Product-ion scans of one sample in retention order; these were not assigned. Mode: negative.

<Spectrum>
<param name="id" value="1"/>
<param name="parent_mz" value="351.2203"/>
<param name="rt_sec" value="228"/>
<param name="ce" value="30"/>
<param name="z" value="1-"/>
<x>137.0346 255.2327 269.2122 269.2486 274.8809 292.8915 308.8525 332.8450 351.2174</x>
<I>14 100 4 5 7 6 3 8 44</I>
</Spectrum>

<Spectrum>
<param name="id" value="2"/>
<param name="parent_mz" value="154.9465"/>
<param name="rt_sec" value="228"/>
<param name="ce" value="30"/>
<x>59.0127 154.9465</x>
<I>100 32</I>
</Spectrum>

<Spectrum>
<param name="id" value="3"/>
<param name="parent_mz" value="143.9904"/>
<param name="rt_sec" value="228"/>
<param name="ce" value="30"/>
<x>61.9873 65.0320</x>
<I>100 9</I>
</Spectrum>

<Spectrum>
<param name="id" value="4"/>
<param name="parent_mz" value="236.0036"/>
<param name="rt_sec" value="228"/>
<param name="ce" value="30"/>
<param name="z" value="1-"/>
<x>59.0128 61.9873 151.0252 217.9091</x>
<I>12 69 100 5</I>
</Spectrum>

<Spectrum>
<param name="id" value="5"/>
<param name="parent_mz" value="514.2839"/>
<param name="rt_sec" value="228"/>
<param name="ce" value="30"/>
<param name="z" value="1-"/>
<x>513.5284 514.2842</x>
<I>1 100</I>
</Spectrum>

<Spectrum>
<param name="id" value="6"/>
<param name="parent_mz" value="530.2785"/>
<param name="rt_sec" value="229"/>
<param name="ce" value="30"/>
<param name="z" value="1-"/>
<x>53.9531 85.0645 85.8818 93.1102 98.9033 98.9466 122.9747 242.0172 315.0880 324.3691 328.9791 347.2244 376.9054 413.8251 442.1313 530.2787</x>
<I>4 4 3 3 3 4 8 4 4 3 4 4 4 6 4 100</I>
</Spectrum>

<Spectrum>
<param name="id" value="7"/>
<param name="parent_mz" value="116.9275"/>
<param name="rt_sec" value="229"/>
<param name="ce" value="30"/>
<x>71.0493 73.0284 99.9247 116.9275</x>
<I>1 1 9 100</I>
</Spectrum>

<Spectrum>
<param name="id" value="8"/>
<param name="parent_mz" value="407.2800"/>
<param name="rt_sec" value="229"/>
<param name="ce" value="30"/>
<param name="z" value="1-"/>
<x>59.0127 137.0347 151.0252 232.9244 363.2893 389.2563 407.2800</x>
<I>1 8 17 2 1 1 100</I>
</Spectrum>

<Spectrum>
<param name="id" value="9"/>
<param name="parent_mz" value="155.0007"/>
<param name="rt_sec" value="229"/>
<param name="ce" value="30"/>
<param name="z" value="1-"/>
<x>59.0127</x>
<I>100</I>
</Spectrum>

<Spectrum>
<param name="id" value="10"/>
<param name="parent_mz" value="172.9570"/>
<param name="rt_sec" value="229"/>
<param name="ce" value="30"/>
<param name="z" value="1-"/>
<x>154.9465 172.9572</x>
<I>100 14</I>
</Spectrum>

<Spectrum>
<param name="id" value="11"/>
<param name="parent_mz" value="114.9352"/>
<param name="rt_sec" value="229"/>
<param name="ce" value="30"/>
<x>71.0491 97.9303 114.9354</x>
<I>1 1 100</I>
</Spectrum>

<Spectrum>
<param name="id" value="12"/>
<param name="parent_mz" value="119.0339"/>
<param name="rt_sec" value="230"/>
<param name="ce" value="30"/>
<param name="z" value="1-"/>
<x>54.5106 56.4877 61.9870 63.2776 69.4686 78.0636 79.9563 84.4480 86.6467 99.7361</x>
<I>10 9 11 10 10 10 100 10 9 10</I>
</Spectrum>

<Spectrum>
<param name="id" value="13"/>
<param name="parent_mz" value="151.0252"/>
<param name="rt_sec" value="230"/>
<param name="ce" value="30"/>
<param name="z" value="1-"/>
<x>108.0193 151.0253</x>
<I>13 100</I>
</Spectrum>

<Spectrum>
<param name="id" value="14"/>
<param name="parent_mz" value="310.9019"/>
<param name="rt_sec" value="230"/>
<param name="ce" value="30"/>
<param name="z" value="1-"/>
<x>274.8807 292.8913</x>
<I>100 58</I>
</Spectrum>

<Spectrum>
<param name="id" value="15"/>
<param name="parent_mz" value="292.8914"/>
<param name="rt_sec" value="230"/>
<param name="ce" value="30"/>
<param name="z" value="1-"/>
<x>232.9243 274.8807 292.8913</x>
<I>16 100 24</I>
</Spectrum>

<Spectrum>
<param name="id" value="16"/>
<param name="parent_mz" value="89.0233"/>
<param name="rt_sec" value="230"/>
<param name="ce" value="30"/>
<x>50.0021 62.0024 71.0127 87.0077 89.0234</x>
<I>1 1 2 2 100</I>
</Spectrum>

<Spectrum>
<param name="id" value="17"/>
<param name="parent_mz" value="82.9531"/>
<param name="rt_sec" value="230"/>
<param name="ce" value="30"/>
<x>66.9581 82.9531</x>
<I>4 100</I>
</Spectrum>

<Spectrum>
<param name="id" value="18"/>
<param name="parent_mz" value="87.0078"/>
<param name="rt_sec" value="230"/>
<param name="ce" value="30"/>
<x>59.0127 87.0077</x>
<I>4 100</I>
</Spectrum>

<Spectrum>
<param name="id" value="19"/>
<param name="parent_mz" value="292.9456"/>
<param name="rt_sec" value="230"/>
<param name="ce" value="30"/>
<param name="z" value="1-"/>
<x>232.9243 274.8807</x>
<I>15 100</I>
</Spectrum>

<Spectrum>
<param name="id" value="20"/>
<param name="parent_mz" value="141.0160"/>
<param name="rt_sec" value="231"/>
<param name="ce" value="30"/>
<x>59.0127 96.9592 141.0200</x>
<I>100 31 24</I>
</Spectrum>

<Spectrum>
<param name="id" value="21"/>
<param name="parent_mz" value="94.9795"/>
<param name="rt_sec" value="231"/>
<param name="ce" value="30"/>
<x>76.9689 79.9563 94.9796</x>
<I>100 6 63</I>
</Spectrum>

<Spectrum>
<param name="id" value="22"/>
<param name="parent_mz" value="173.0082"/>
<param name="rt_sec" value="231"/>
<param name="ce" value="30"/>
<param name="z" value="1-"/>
<x>154.9465</x>
<I>100</I>
</Spectrum>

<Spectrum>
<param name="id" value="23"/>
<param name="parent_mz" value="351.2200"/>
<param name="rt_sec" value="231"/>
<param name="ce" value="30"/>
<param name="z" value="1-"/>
<x>137.0346 255.2327 269.2116 269.2487 274.8811 290.8412 292.8911 308.8525 332.8444 351.2173</x>
<I>17 100 5 7 7 3 8 4 11 48</I>
</Spectrum>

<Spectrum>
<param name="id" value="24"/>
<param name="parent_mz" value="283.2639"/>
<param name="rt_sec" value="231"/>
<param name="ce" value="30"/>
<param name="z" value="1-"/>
<x>282.9551 283.1105 283.2641</x>
<I>1 1 100</I>
</Spectrum>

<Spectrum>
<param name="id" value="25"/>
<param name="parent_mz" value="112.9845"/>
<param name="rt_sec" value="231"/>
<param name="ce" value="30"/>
<x>68.9946 112.9845</x>
<I>100 7</I>
</Spectrum>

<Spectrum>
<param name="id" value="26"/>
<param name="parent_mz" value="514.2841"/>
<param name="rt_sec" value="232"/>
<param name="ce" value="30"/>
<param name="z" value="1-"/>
<x>514.2843</x>
<I>100</I>
</Spectrum>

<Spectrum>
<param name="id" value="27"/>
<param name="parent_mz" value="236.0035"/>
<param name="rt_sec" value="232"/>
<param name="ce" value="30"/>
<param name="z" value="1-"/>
<x>59.0127 61.9873 151.0253 217.9088</x>
<I>8 51 100 4</I>
</Spectrum>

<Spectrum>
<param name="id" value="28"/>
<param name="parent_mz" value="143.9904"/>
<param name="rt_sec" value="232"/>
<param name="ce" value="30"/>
<x>61.9872 128.1164</x>
<I>100 9</I>
</Spectrum>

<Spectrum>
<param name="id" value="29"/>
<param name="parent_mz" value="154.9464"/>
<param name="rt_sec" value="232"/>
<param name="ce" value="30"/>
<x>59.0127 154.9465</x>
<I>100 30</I>
</Spectrum>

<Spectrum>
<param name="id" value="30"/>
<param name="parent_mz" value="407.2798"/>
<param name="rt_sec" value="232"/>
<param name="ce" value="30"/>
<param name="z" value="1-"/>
<x>137.0346 151.0252 232.9243 363.2908 407.2799</x>
<I>6 18 2 1 100</I>
</Spectrum>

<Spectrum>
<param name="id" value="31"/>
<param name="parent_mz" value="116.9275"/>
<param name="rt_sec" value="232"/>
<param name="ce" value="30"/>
<x>59.0127 71.0491 73.0283 99.9247 116.9275</x>
<I>1 1 1 11 100</I>
</Spectrum>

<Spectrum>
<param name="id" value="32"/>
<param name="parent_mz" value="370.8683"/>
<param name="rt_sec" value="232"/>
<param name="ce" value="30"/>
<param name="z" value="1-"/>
<x>274.8805 292.8913 352.8576 370.8683</x>
<I>1 2 19 100</I>
</Spectrum>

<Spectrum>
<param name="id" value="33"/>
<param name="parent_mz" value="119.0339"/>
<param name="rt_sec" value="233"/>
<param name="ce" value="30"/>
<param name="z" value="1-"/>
<x>58.6440 64.2698 71.1669 75.7603 79.9539 79.9563 80.9559 84.4572 84.7264 85.2292</x>
<I>9 9 8 9 17 100 8 7 9 8</I>
</Spectrum>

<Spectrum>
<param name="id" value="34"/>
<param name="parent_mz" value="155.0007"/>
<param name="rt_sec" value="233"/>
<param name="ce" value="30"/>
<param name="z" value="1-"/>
<x>59.0128</x>
<I>100</I>
</Spectrum>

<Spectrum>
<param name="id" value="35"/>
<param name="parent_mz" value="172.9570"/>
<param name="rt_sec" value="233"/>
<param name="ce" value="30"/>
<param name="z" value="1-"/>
<x>154.9465 172.9571</x>
<I>100 14</I>
</Spectrum>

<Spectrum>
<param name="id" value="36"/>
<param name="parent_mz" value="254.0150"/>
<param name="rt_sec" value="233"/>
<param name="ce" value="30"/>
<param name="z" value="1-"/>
<x>61.9872</x>
<I>100</I>
</Spectrum>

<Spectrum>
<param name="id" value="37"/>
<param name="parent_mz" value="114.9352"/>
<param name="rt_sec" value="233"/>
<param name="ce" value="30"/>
<x>71.0492 97.9303 114.9354</x>
<I>1 1 100</I>
</Spectrum>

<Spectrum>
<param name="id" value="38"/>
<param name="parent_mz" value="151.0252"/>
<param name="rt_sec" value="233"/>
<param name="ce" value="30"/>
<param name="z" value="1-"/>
<x>108.0193 151.0252</x>
<I>14 100</I>
</Spectrum>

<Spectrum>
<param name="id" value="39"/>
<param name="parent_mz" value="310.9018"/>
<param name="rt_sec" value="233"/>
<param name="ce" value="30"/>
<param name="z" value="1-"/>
<x>274.8808 292.8914</x>
<I>100 58</I>
</Spectrum>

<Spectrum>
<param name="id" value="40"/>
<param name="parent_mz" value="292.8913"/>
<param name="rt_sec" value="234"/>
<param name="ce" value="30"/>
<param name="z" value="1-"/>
<x>232.9242 274.8807 292.8912</x>
<I>15 100 23</I>
</Spectrum>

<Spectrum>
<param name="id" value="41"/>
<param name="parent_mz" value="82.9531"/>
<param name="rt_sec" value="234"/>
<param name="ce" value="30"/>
<x>66.9581 82.9530</x>
<I>4 100</I>
</Spectrum>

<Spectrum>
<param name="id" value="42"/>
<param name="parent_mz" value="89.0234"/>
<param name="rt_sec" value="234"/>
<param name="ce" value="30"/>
<x>62.0024 71.0128 89.0234</x>
<I>1 2 100</I>
</Spectrum>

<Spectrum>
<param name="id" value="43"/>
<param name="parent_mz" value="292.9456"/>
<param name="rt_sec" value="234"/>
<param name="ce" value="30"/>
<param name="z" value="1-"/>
<x>232.9243 274.8806</x>
<I>16 100</I>
</Spectrum>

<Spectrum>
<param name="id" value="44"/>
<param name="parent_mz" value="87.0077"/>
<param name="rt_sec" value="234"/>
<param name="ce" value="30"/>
<x>85.8681 86.9543 87.0077 87.0441</x>
<I>3 15 100 28</I>
</Spectrum>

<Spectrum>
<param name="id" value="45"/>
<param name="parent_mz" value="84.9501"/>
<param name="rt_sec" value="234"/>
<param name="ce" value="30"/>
<x>68.9552 84.9502</x>
<I>3 100</I>
</Spectrum>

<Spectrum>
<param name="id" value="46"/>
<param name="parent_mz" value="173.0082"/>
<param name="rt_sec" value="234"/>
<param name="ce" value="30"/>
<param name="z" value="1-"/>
<x>154.9465</x>
<I>100</I>
</Spectrum>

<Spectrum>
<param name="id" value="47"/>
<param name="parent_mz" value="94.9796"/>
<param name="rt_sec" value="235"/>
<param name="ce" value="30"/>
<x>76.9689 79.9563 94.9797</x>
<I>100 8 67</I>
</Spectrum>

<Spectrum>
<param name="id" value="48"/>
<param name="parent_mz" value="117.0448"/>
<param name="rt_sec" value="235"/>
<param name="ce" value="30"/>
<x>71.0491 73.0283 99.9247 117.0447</x>
<I>1 1 17 100</I>
</Spectrum>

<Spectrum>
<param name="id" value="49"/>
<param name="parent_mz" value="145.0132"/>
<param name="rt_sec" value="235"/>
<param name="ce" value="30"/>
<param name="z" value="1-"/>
<x>59.0126 69.9602 72.0782 79.0377 87.0077 90.9257 106.9425 115.0027</x>
<I>100 62 87 65 78 71 70 93</I>
</Spectrum>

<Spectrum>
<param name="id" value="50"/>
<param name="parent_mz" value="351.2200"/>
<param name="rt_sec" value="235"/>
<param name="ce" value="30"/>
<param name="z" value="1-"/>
<x>137.0347 255.2327 269.2118 269.2484 274.8805 292.8916 308.8517 332.8447 351.2171</x>
<I>17 100 4 7 9 7 4 11 53</I>
</Spectrum>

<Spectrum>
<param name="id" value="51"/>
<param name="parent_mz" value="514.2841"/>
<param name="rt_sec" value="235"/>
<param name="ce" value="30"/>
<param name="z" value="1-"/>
<x>513.5340 514.2840</x>
<I>1 100</I>
</Spectrum>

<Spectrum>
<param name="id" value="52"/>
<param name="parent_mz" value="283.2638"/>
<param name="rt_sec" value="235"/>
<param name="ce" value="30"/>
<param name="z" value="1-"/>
<x>283.1105 283.2640</x>
<I>1 100</I>
</Spectrum>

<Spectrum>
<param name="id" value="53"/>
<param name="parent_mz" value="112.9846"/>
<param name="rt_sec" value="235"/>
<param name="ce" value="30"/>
<x>68.9946 112.9846</x>
<I>100 8</I>
</Spectrum>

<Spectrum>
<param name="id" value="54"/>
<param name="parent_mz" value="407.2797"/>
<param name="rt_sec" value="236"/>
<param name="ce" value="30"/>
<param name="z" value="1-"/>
<x>137.0347 151.0252 232.9247 407.2800</x>
<I>4 12 1 100</I>
</Spectrum>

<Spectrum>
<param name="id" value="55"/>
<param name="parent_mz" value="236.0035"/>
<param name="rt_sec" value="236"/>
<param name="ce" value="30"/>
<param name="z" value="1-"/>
<x>59.0127 61.9872 151.0252 217.9090</x>
<I>10 56 100 4</I>
</Spectrum>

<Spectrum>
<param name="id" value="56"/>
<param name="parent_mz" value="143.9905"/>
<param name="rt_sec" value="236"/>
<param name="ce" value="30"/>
<x>61.9872 73.0344 76.1010 107.1302 108.9248</x>
<I>100 9 10 11 10</I>
</Spectrum>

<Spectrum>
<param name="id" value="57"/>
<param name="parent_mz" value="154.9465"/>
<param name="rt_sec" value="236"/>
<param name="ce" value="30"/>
<x>59.0127 154.9464</x>
<I>100 32</I>
</Spectrum>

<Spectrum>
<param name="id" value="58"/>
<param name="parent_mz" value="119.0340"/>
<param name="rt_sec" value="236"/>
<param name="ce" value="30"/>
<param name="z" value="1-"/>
<x>53.0285 61.9872 62.0548 63.9077 79.9563</x>
<I>7 9 8 8 100</I>
</Spectrum>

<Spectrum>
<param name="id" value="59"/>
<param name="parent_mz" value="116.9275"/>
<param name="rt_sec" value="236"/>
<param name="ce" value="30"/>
<x>59.0127 71.0491 73.0285 99.9247 116.9275</x>
<I>1 1 1 11 100</I>
</Spectrum>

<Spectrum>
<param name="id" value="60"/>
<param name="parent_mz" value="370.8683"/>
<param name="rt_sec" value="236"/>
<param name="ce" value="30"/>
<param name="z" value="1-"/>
<x>274.8806 292.8913 352.8577 370.8683</x>
<I>2 2 19 100</I>
</Spectrum>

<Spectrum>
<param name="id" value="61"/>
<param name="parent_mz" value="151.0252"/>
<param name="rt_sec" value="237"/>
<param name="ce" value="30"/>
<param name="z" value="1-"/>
<x>108.0193 151.0252</x>
<I>13 100</I>
</Spectrum>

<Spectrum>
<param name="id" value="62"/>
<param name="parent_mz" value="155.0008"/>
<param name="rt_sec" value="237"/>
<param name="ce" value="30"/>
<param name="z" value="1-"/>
<x>59.0127</x>
<I>100</I>
</Spectrum>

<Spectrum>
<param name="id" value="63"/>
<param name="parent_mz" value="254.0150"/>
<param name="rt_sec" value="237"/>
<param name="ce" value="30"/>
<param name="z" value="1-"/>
<x>61.9872</x>
<I>100</I>
</Spectrum>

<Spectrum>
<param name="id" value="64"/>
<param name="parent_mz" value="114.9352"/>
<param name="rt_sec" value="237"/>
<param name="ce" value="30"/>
<x>71.0491 97.9303 114.9353</x>
<I>1 1 100</I>
</Spectrum>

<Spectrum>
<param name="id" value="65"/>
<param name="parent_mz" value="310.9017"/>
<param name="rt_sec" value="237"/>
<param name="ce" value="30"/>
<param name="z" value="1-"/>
<x>274.8810 292.8915</x>
<I>100 59</I>
</Spectrum>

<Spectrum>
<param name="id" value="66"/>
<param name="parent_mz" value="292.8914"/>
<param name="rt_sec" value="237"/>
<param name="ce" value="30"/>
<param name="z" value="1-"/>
<x>232.9244 274.8808 292.8914</x>
<I>16 100 24</I>
</Spectrum>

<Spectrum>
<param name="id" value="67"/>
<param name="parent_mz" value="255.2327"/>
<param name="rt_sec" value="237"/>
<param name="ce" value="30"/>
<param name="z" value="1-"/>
<x>61.9872 154.9466 172.9572 176.9284 194.9392 236.8958 255.2328</x>
<I>3 9 10 1 2 1 100</I>
</Spectrum>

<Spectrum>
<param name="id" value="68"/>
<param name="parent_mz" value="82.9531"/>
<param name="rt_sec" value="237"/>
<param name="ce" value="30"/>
<x>66.9582 82.9531</x>
<I>4 100</I>
</Spectrum>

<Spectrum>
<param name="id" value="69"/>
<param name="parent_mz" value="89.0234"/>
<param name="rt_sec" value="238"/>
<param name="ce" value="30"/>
<x>71.0127 87.0077 89.0234</x>
<I>2 2 100</I>
</Spectrum>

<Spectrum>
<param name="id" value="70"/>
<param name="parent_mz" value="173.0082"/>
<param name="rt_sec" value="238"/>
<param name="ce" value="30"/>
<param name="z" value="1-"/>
<x>154.9465</x>
<I>100</I>
</Spectrum>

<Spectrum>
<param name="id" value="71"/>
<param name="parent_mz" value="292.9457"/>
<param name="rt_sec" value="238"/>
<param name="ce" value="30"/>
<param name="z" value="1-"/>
<x>232.9243 274.8807</x>
<I>14 100</I>
</Spectrum>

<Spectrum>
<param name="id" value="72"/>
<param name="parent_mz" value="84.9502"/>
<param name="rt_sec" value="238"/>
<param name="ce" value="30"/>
<x>68.9552 84.9501</x>
<I>3 100</I>
</Spectrum>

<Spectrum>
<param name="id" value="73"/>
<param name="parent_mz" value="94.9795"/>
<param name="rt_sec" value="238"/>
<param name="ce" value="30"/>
<x>76.9689 79.9563 94.9797</x>
<I>100 9 69</I>
</Spectrum>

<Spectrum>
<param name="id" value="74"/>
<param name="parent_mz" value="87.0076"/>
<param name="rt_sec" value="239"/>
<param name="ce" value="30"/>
<x>59.0127 63.8862 74.8963 87.0077</x>
<I>5 2 3 100</I>
</Spectrum>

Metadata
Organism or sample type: Mus musculus
Instrument: Thermo Q Exactive HF-X Orbitrap
Study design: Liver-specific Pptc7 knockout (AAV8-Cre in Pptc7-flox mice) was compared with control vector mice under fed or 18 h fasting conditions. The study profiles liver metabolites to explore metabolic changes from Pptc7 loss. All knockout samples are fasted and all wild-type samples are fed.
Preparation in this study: Liver cryo-homogenized, 30 mg extracted with acetonitrile/methanol/water (4/4/2), dried; HILIC (ZIC-HILIC) LC-MS on Q Exactive HF-X, positive and negative modes.
Genotype: wild type
Material: Liver
Method: HILIC negative mode
Extract: acetonitrile/methanol/water 4/4/2
Treatment: fed (control)
Dataset: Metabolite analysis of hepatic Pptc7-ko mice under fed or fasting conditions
